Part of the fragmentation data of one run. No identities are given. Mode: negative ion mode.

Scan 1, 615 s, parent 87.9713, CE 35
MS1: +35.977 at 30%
51.3506 94
62.5448 90
64.2644 100
66.1826 97
71.9301 90
79.3973 96

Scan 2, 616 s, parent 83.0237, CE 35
56.0004 1
59.0290 1
65.0133 1
66.9581 2
83.0239 100

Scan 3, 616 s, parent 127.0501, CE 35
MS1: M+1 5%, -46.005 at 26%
66.9338 2
81.0445 9
123.1606 2
127.0501 100

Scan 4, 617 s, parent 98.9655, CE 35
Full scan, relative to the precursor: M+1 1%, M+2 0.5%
51.0302 99
57.0124 89
62.9297 87
91.9257 100

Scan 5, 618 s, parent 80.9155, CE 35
80.9156 100
80.9639 1
81.0445 1

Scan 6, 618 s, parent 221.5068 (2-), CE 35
56.7906 16
66.9500 14
69.7283 17
70.9448 100
72.7613 17
72.7930 18
105.4069 15
203.0074 20
224.2359 17
342.8755 15

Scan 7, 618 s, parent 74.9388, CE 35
59.9661 26
72.9919 48
74.9389 100

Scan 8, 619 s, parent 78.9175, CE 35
78.9176 100

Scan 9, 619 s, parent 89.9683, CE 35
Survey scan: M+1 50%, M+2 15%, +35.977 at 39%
57.0888 89
72.8834 86
89.9719 100

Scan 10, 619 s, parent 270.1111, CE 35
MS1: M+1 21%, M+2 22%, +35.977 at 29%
95.8804 34
180.9307 32
212.0749 60
219.9178 100

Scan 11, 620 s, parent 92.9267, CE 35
60.9937 1
88.0794 1
92.9268 100

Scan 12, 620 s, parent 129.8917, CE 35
65.0132 1
129.8918 100

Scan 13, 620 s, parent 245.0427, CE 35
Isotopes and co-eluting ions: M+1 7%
78.9578 60
96.9684 5
152.9949 85
171.0056 41
245.0430 100

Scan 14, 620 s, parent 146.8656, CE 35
75.9969 1
107.9997 1
146.8657 100

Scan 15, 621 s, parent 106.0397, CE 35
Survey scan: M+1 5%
59.9952 2
64.0180 11
65.0133 17
79.0288 1
106.0398 100

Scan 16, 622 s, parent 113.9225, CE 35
68.9945 7
69.9000 5
72.0078 8
72.9823 6
103.0266 4
104.9000 5
108.9960 5
113.9227 100

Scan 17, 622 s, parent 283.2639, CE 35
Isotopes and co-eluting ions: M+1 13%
103.0755 1
112.9742 1
195.7766 1
226.8898 1
283.2642 100

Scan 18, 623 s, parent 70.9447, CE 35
53.6798 6
56.8165 6
58.1699 6
62.6078 7
64.9475 7
70.9448 100

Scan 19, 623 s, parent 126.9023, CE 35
55.9618 4
56.9413 3
63.0406 3
81.0445 31
126.9025 100

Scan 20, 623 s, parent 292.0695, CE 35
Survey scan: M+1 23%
51.9023 17
217.1947 100
251.0108 14
271.9454 18
292.0706 30

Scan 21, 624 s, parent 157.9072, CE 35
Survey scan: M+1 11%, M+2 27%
61.9871 100
92.0493 3
157.9073 68

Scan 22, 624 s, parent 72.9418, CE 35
57.9705 5
62.1944 6
64.4926 7
72.9419 100

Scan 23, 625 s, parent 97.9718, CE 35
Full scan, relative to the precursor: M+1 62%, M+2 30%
56.9238 68
56.9807 71
70.0285 100
97.9707 100

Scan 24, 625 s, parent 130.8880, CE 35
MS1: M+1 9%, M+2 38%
87.0439 1
130.8882 100

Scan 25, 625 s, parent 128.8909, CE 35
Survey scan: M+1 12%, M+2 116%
128.8910 100

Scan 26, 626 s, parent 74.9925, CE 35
54.9957 1
59.9660 1
72.9918 2
74.9926 100

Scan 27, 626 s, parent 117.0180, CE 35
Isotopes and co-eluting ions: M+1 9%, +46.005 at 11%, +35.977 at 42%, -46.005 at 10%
73.0283 100
90.0085 5
99.0076 7
117.0182 24

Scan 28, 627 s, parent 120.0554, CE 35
61.9871 19
65.0133 5
79.9562 10
120.0555 100

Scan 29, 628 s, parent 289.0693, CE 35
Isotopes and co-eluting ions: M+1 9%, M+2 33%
74.0238 7
80.8767 8
215.8463 6
232.9240 8
253.0930 7
289.0696 100

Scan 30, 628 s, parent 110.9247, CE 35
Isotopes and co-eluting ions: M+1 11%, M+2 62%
110.8976 1
110.9248 100
111.0188 1

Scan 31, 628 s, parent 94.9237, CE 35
76.9687 100
94.9238 11

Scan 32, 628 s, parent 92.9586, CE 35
70.0361 7
86.9961 10
92.9586 100

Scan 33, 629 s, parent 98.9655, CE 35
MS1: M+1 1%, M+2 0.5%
52.1271 100
57.2512 88
65.2189 75
67.8771 90
85.5727 86
97.3704 91

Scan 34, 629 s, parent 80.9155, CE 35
80.9156 100
80.9639 3
81.0445 1

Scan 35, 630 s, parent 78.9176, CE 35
78.9176 100
78.9578 1

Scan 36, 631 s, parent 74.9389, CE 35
59.9661 26
72.9918 48
74.9390 100

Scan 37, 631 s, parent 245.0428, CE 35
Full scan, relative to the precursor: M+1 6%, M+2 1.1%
78.9578 58
96.9684 5
152.9949 88
171.0056 39
245.0429 100

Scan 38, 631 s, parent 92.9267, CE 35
65.0133 3
65.0803 1
73.0101 1
74.9897 1
83.9334 1
92.9268 100

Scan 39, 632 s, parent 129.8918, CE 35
65.0133 2
129.8918 100

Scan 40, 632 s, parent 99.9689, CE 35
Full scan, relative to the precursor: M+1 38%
58.0286 100
76.0165 27
89.1036 30

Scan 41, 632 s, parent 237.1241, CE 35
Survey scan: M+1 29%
53.9374 2
67.0948 2
129.9099 2
188.2214 2
192.0702 2
193.1337 7
204.0041 2
216.9543 2
226.8848 2
237.1240 100

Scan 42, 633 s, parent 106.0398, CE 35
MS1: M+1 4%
59.9952 2
64.0180 10
65.0133 18
69.9075 1
83.9964 1
87.9512 1
106.0398 100

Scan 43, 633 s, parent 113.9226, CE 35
68.9663 3
70.0288 4
72.0079 7
72.8799 4
89.9229 4
113.9226 100

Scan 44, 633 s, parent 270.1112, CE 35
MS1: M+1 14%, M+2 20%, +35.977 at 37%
62.0899 51
73.0534 36
78.9579 59
92.9268 47
116.0540 37
139.1424 40
154.0172 56
190.0224 42
211.9638 43
212.0746 100

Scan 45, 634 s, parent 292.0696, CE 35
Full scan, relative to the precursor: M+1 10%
62.9276 14
103.0271 14
115.9403 15
127.8742 15
184.7758 15
193.1592 18
233.9842 14
280.2994 16
282.8221 18
292.0695 100

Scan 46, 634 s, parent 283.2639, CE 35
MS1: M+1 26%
56.0123 1
64.0751 1
134.1777 1
137.9412 1
151.0250 2
224.9575 1
283.2642 100

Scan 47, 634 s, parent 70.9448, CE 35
57.1745 6
58.9716 5
59.3965 6
66.9558 7
70.9448 100

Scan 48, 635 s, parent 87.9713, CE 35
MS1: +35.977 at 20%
55.2036 70
61.9594 78
62.2695 74
62.3064 79
64.8568 76
68.8245 100

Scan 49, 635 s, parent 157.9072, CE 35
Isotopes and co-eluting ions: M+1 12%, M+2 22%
61.9871 100
157.9073 72

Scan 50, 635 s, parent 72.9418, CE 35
61.6668 5
72.9418 100

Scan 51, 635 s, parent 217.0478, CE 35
125.3574 5
135.8983 5
137.7920 5
140.2969 5
159.3079 7
163.0604 8
181.0711 100
190.8763 98
191.8775 6
217.0480 34

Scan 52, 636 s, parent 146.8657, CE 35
82.0396 1
94.9557 1
105.0445 1
119.0239 1
146.8657 100

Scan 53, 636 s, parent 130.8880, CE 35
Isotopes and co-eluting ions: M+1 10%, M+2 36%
87.0437 1
130.8882 100

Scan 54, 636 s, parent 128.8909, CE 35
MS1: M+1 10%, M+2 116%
128.8911 100

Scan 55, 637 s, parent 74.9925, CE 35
59.9661 1
72.9919 2
74.9925 100

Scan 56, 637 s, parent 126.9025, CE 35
72.9403 3
78.9372 3
81.0445 4
126.9024 100

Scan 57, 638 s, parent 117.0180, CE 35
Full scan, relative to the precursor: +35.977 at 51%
73.0282 100
99.0075 10
117.0181 22

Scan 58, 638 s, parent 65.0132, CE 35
54.3537 1
57.4288 1
59.7386 1
62.1292 2
65.0133 100

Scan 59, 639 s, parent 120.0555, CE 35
61.9872 26
68.0796 5
79.9561 11
84.0718 5
84.0876 5
106.1165 5
120.0555 100

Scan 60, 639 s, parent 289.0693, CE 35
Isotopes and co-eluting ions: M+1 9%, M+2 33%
221.0040 17
221.0153 12
249.7843 7
253.0925 12
274.2719 7
289.0695 100

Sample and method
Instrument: Q Exactive
Preparation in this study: Particulate cells on PVDF filters extracted by mechanical and chemical disruption; ZIC-pHILIC column, polarity switching, Q Exactive HF-X Orbitrap, DDA, 60,000 resolution, m/z 60-900.
Sample: method: HILIC negative mode DDA; time: 96 hours; latitude and longitude as deposited: 48.15 N, 123.01 W; setting: Puget Sound seawater, 8 m depth, summer; dose: 90 nM; material: marine particulate matter on filter; treatment: 13C7,15N-labelled homarine
Study: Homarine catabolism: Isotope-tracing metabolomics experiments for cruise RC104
